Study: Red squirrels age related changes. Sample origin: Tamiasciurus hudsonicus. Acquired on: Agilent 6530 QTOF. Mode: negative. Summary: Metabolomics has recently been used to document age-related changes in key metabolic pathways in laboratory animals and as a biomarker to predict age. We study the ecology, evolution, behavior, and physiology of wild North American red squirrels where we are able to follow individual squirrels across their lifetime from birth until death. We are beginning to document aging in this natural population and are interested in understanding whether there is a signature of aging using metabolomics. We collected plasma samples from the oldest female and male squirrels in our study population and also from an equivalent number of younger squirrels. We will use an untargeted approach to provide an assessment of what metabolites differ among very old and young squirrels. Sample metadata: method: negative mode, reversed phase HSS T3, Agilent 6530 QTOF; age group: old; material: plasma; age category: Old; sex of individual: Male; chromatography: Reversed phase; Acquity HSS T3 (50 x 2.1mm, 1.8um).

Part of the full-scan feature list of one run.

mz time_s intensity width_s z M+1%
521.238 866 1.5e3 4 1 31
207.931 867 1.5e3 68 - -
173.118 868 2.0e3 6 - -
248.959 868 1.4e3 7 - -
233.031 869 1.4e3 10 - -
185.118 869 1.4e3 6 - -
582.271 870 1.7e3 8 1 33
634.300 870 1.4e3 5 1 38
265.851 873 1.7e3 36 - -
377.196 875 3.5e3 6 1 29
377.199 875 3.6e3 5 1 29
347.187 875 1.8e3 6 1 34
347.185 876 2.2e3 5 1 28
614.331 876 1.5e3 8 1 38
229.144 878 1.7e3 6 - -
465.179 878 2.0e3 5 1 36
209.834 878 2.0e3 213 - -
667.334 880 2.5e3 5 1 42
288.620 880 1.5e3 20 - -
451.198 881 5.3e3 5 1 28
239.129 881 2.1e3 5 - -
259.816 881 1.3e3 74 - -
219.847 882 1.7e3 64 - -
242.946 882 1.6e3 20 - -
221.843 885 1.3e3 14 - -
217.865 886 1.3e3 41 - -
134.865 887 1.6e3 78 - -
221.082 888 3.9e3 5 - -
265.143 890 1.9e3 5 - -
351.215 890 1.3e3 6 - -
604.302 890 1.8e3 8 1 35
511.256 891 1.5e3 5 1 38
289.143 892 3.6e3 5 - -
219.849 892 1.3e3 3 - -
653.354 893 2.0e3 5 1 48
219.848 893 1.6e3 3 - -
207.137 893 1.3e3 5 - -
267.848 894 1.4e3 82 - -
146.939 894 1.2e3 36 - -
313.165 895 1.4e3 5 - -
514.285 896 1.4e3 8 - -
265.852 897 1.6e3 29 - -
219.846 898 1.5e3 3 - -
467.196 899 1.7e3 5 - -
429.197 900 1.2e3 11 - -
247.087 901 1.3e3 4 - -
511.256 901 2.0e3 6 1 31
604.300 902 1.5e3 10 - -
134.891 904 1.3e3 30 - -
251.098 905 1.3e3 4 - -
215.128 905 8.3e3 5 1 14
417.204 905 1.6e3 6 - -
427.231 906 2.6e3 5 1 29
153.092 906 1.9e3 6 - -
223.133 907 1.5e3 31 - -
361.203 909 2.1e3 3 - -
351.217 910 3.6e3 5 - -
219.847 910 1.8e3 15 - -
612.317 911 1.7e3 5 1 38
359.188 911 2.1e3 7 1 26
345.171 912 6.4e3 5 1 23
271.835 912 1.3e3 88 - -
546.300 913 2.4e3 5 1 34
297.131 913 1.9e3 4 - -
251.096 913 2.5e3 15 1 20
221.118 916 5.8e3 6 1 18
289.111 916 1.9e3 6 1 20
247.083 916 1.4e3 34 - -
291.159 919 4.0e3 5 - -
242.945 919 2.1e3 29 - -
193.088 920 2.2e3 6 - -
431.206 921 1.4e3 14 - -
329.161 922 1.8e3 5 - -
207.102 926 4.1e3 5 1 20
199.133 927 1.8e3 7 - -
409.221 927 1.3e3 5 1 35
421.150 928 3.5e3 5 1 24
349.200 928 1.3e3 8 - -
297.147 929 2.3e3 9 - -
510.253 930 4.2e3 8 1 40
269.139 931 4.8e3 6 1 17
265.144 931 1.5e3 6 - -
251.093 932 2.3e3 10 - -
329.141 932 1.7e3 6 1 24
413.202 934 2.2e3 12 - -
443.228 934 2.0e3 6 1 28
242.947 934 1.6e3 15 - -
433.202 934 1.4e3 7 1 31
129.128 935 1.6e3 11 - -
265.851 935 1.5e3 24 - -
271.835 935 1.3e3 29 - -
146.940 936 1.4e3 29 - -
381.187 936 1.3e3 4 - -
391.212 937 2.9e3 5 1 23
313.121 937 1.3e3 5 - -
173.118 938 3.2e3 7 1 15
359.186 939 2.4e3 8 1 21
207.929 939 1.4e3 6 - -
219.102 939 1.3e3 6 - -
174.956 941 7.3e3 589 1 4
227.128 943 2.4e3 6 - -
363.186 943 1.3e3 6 - -
247.082 943 1.3e3 12 - -
547.220 944 3.4e3 5 - -
248.963 944 1.3e3 8 - -
515.287 945 1.9e3 7 - -
415.191 945 3.8e3 10 1 29
443.228 945 2.3e3 4 - -
425.218 946 4.3e3 9 - -
453.213 946 6.3e3 5 1 26
514.284 946 5.5e3 7 - -
223.133 946 2.4e3 7 1 23
134.865 947 1.7e3 55 - -
313.120 948 1.5e3 5 1 22
134.891 948 1.3e3 27 - -
335.222 948 2.3e3 5 1 22
429.202 948 1.3e3 16 - -
207.931 949 1.5e3 13 - -
161.045 949 1.3e3 132 - -
411.236 950 1.9e3 5 1 29
291.067 950 1.8e3 12 - -
248.960 951 1.3e3 50 - -
533.241 951 1.8e3 5 1 39
317.160 952 1.6e3 7 - -
146.939 953 1.3e3 16 - -
289.122 955 1.4e3 9 - -
215.869 955 2.2e3 159 - -
321.133 955 1.5e3 5 1 30
357.183 955 1.2e3 5 - -
512.269 956 2.5e3 8 - -
209.154 956 2.0e3 6 - -
267.847 956 1.4e3 13 - -
427.225 956 1.4e3 4 - -
271.834 956 1.2e3 17 - -
269.140 957 1.5e3 10 - -
454.216 958 2.6e3 5 - -
429.200 959 1.3e3 17 - -
413.201 960 7.7e3 13 1 26
530.279 961 1.9e3 13 - -
331.155 962 4.6e3 5 1 22
217.865 965 1.5e3 90 - -
634.299 967 1.8e3 6 1 33
443.224 967 1.3e3 9 1 31
247.084 969 1.5e3 36 - -
442.209 969 1.7e3 15 - -
271.834 969 1.3e3 9 - -
545.202 970 5.0e3 5 1 32
512.268 970 3.6e3 8 - -
427.218 971 3.1e3 5 - -
259.816 971 1.3e3 129 - -
514.284 972 3.2e3 8 1 30
257.175 972 1.3e3 5 - -
497.275 972 1.7e3 5 1 37
134.890 972 1.3e3 22 - -
233.860 978 1.4e3 3 - -
265.853 979 1.6e3 4 - -
411.201 980 1.4e3 14 - -
146.939 980 1.3e3 21 - -
411.206 981 1.5e3 5 - -
491.300 982 3.4e3 5 1 29
247.082 982 1.7e3 9 - -
571.217 984 3.4e3 5 1 40
775.678 984 1.6e3 5 - -
267.848 987 1.5e3 40 - -
634.300 988 3.6e3 6 1 36
634.297 988 3.2e3 6 1 41
528.290 989 3.5e3 5 1 41
233.862 989 1.2e3 33 - -
523.217 990 4.4e3 5 1 28
535.255 991 4.4e3 5 1 31
513.189 991 1.7e3 5 1 41
207.931 991 1.6e3 9 - -
134.864 992 1.7e3 50 - -
255.122 992 2.0e3 5 - -
265.852 993 1.6e3 55 - -
343.156 994 1.4e3 4 - -
269.839 995 1.8e3 110 - -
451.198 995 7.3e3 6 - -
514.285 996 4.5e3 8 1 40
457.230 996 1.4e3 3 - -
530.279 996 2.9e3 8 - -
242.945 996 1.9e3 71 - -
612.317 996 1.6e3 7 1 36
452.201 997 1.9e3 7 1 38
369.227 997 1.4e3 35 - -
271.835 997 1.3e3 32 - -
431.176 998 1.7e3 6 - -
395.207 999 1.3e3 13 - -
219.847 1000 1.9e3 131 - -
207.929 1001 1.3e3 13 - -
146.938 1001 1.3e3 13 - -
211.134 1003 2.7e3 5 - -
229.144 1004 2.9e3 5 1 18
349.203 1004 1.6e3 7 - -
178.977 1005 2.1e3 120 - -
239.129 1006 5.1e3 5 1 16
134.891 1007 1.5e3 27 - -
628.347 1008 3.1e3 9 1 38
596.319 1008 2.7e3 6 1 34
594.305 1008 1.9e3 10 1 34
637.359 1010 2.5e3 5 1 42
547.220 1011 4.4e3 5 1 33
255.159 1012 2.2e3 6 1 20
279.868 1013 1.4e3 73 - -
163.897 1014 1.6e3 71 - -
505.265 1015 1.5e3 5 - -
455.228 1015 5.5e3 5 1 32
594.305 1017 1.5e3 5 1 45
304.155 1017 1.3e3 5 - -
365.210 1017 3.8e3 8 1 32
387.191 1017 1.6e3 16 1 31
397.220 1018 3.7e3 9 1 25
596.320 1018 2.9e3 5 1 37
333.207 1018 2.0e3 7 - -
180.973 1019 2.7e3 289 - -
207.053 1020 1.2e3 20 - -
134.864 1022 1.6e3 68 - -
427.226 1022 1.3e3 8 1 33
628.346 1024 2.5e3 5 - -
498.289 1024 5.4e3 9 1 32
403.210 1024 2.0e3 5 1 21
327.217 1025 4.1e3 9 - -
407.280 1025 1.8e3 5 1 36
217.865 1025 1.7e3 65 - -
594.304 1025 1.4e3 6 - -
146.939 1025 1.2e3 9 - -
247.083 1026 2.0e3 18 - -
239.129 1027 4.0e3 6 1 20
185.117 1028 2.5e3 9 - -
201.149 1028 1.3e3 7 - -
345.212 1030 1.5e3 4 - -
333.206 1031 1.6e3 6 - -
387.193 1031 1.6e3 9 - -
227.129 1032 2.8e3 5 - -
345.221 1032 1.7e3 6 - -
295.116 1032 1.5e3 4 - -
246.075 1032 1.4e3 38 - -
628.348 1033 2.5e3 6 1 40
248.960 1033 1.4e3 40 - -
215.165 1034 1.9e3 5 - -
265.852 1035 1.5e3 49 - -
273.151 1035 1.3e3 5 - -
512.268 1036 2.6e3 9 1 37
163.896 1037 1.7e3 5 - -
514.283 1038 2.5e3 7 - -
319.175 1038 1.7e3 5 - -
506.252 1038 2.0e3 5 1 38
309.207 1039 1.6e3 5 - -
327.217 1040 4.5e3 7 1 24
347.187 1041 2.2e3 6 1 30
594.305 1041 7.4e3 5 1 32
221.946 1041 2.6e3 243 - -
255.079 1041 1.7e3 6 - -
279.868 1041 1.4e3 26 - -
584.278 1041 1.3e3 6 1 52
213.150 1042 1.5e3 4 - -
494.257 1044 1.5e3 9 - -
676.336 1044 1.2e3 8 1 45
359.171 1046 7.7e3 10 1 23
335.222 1047 6.5e3 5 1 24
175.022 1047 2.1e3 24 - -
298.184 1047 1.9e3 5 1 24
515.217 1047 2.0e3 5 1 35
595.309 1049 2.7e3 8 - -
247.084 1049 2.8e3 13 - -
584.276 1049 1.8e3 7 - -
255.121 1050 3.4e3 5 - -
245.088 1050 1.6e3 4 - -
594.305 1052 7.8e3 8 - -
287.222 1053 1.5e3 10 - -
333.207 1054 3.7e3 5 - -
211.134 1054 4.5e3 6 - -
207.931 1054 1.2e3 18 - -
329.155 1055 1.4e3 4 - -
361.164 1055 1.8e3 4 1 21
470.229 1055 1.3e3 7 - -
145.929 1056 1.3e3 15 - -
146.939 1057 1.4e3 4 - -
349.202 1058 4.0e3 5 1 22
469.227 1058 5.2e3 14 - -
309.196 1059 1.5e3 5 - -
506.251 1060 1.8e3 6 1 42
506.254 1060 1.9e3 5 1 40
541.338 1061 2.2e3 4 - -
498.290 1062 2.7e3 14 1 39
594.305 1063 5.8e3 5 1 29
242.949 1063 1.6e3 7 - -
201.149 1064 1.7e3 5 - -
495.260 1066 1.8e3 5 1 37
453.214 1067 7.3e3 5 1 31
309.171 1067 3.8e3 5 1 25
249.149 1068 4.2e3 4 1 18
563.251 1068 2.5e3 5 1 34
211.134 1068 2.5e3 6 - -
209.834 1068 1.8e3 73 - -
331.192 1069 1.9e3 6 - -
415.216 1069 1.3e3 11 - -
146.938 1069 1.2e3 11 - -
351.217 1070 4.6e3 5 1 29
634.301 1070 2.3e3 6 1 40
293.175 1071 5.0e3 5 1 21
102.956 1071 2.6e3 257 - -
514.284 1071 1.5e3 8 1 43
429.248 1072 1.4e3 7 - -
333.207 1072 4.2e3 7 1 23
491.300 1072 1.5e3 5 1 34
246.075 1073 1.5e3 25 - -
269.839 1074 2.2e3 166 - -
207.932 1074 1.3e3 13 - -
395.197 1075 1.3e3 22 - -
559.218 1076 4.0e3 4 1 34
662.292 1076 3.4e3 5 1 31
221.843 1076 1.6e3 181 - -
267.849 1076 1.4e3 29 - -
652.268 1076 1.4e3 4 - -
349.203 1077 7.7e3 6 1 24
584.276 1077 6.0e3 5 1 33
207.836 1077 5.9e3 288 - -
233.863 1077 1.4e3 4 - -
205.839 1077 6.1e3 287 - -
403.248 1078 3.3e3 5 1 29
323.218 1079 1.4e3 4 - -
627.371 1079 2.3e3 4 1 31
247.083 1080 2.2e3 37 2 30
427.234 1080 2.0e3 7 - -
289.123 1080 1.4e3 37 - -
248.961 1081 1.5e3 65 - -
506.251 1081 1.2e3 5 1 40
551.323 1081 4.6e3 5 1 39
512.268 1081 1.3e3 9 - -
173.926 1081 1.3e3 48 - -
215.165 1082 2.8e3 7 - -
381.196 1082 1.7e3 6 1 33
531.311 1082 3.5e3 5 1 45
134.892 1082 2.2e3 60 - -
498.289 1083 2.4e3 10 - -
612.316 1083 3.1e3 6 1 34
662.292 1085 3.1e3 5 1 35
584.277 1085 6.5e3 5 1 28
525.345 1087 2.5e3 4 1 35
327.218 1087 2.2e3 6 - -
279.866 1087 1.4e3 45 - -
243.160 1088 4.0e3 5 1 18
451.233 1088 1.2e3 6 1 32
331.192 1089 2.6e3 4 1 19
211.134 1089 1.9e3 5 - -
496.273 1089 2.2e3 9 1 38
664.306 1089 1.8e3 4 1 26
329.235 1089 1.5e3 5 - -
167.143 1090 1.9e3 4 - -
588.289 1090 1.3e3 6 - -
146.937 1090 1.4e3 9 - -
329.232 1091 1.7e3 11 - -
201.149 1092 1.3e3 5 - -
508.265 1094 1.6e3 7 - -
221.843 1094 1.3e3 13 - -
331.191 1095 3.9e3 5 1 26
242.946 1096 1.8e3 45 - -
285.126 1097 8.1e3 22 1 17
449.182 1097 4.3e3 4 1 29
339.103 1097 4.1e3 5 1 27
134.864 1097 1.8e3 26 - -
281.138 1098 2.6e3 5 1 15
164.926 1098 2.4e3 19 - -
161.045 1098 1.3e3 19 - -
333.207 1098 4.5e3 14 1 25
279.869 1098 1.3e3 3 - -
498.289 1099 3.9e3 9 1 32
403.211 1100 1.8e3 7 1 37
207.931 1100 1.2e3 17 - -
637.358 1100 1.4e3 5 1 38
381.228 1101 8.0e3 5 1 23
403.208 1101 2.7e3 4 1 25
471.232 1102 1.3e3 6 - -
531.308 1102 2.1e3 5 1 40
441.207 1102 1.6e3 7 - -
357.226 1102 1.3e3 8 - -
451.232 1102 1.3e3 8 1 39
541.338 1103 6.7e3 5 1 31
626.332 1104 1.4e3 4 - -
325.202 1104 3.5e3 6 1 23
271.835 1107 2.2e3 83 - -
279.868 1107 1.6e3 12 - -
235.858 1108 1.3e3 24 - -
217.865 1109 1.9e3 32 - -
221.843 1109 1.9e3 10 - -
173.926 1109 1.3e3 14 - -
594.306 1109 5.6e3 5 1 30
215.869 1109 2.9e3 32 - -
233.862 1109 2.1e3 9 - -
279.866 1109 1.7e3 14 - -
201.889 1110 2.2e3 9 - -
125.873 1110 1.6e3 10 - -
712.228 1110 1.4e3 8 1 42
203.884 1110 1.4e3 11 - -
219.848 1110 2.4e3 6 1 20
327.218 1110 1.9e3 7 - -
265.852 1110 1.8e3 63 - -
718.248 1110 1.2e3 6 - -
246.075 1110 1.2e3 7 - -
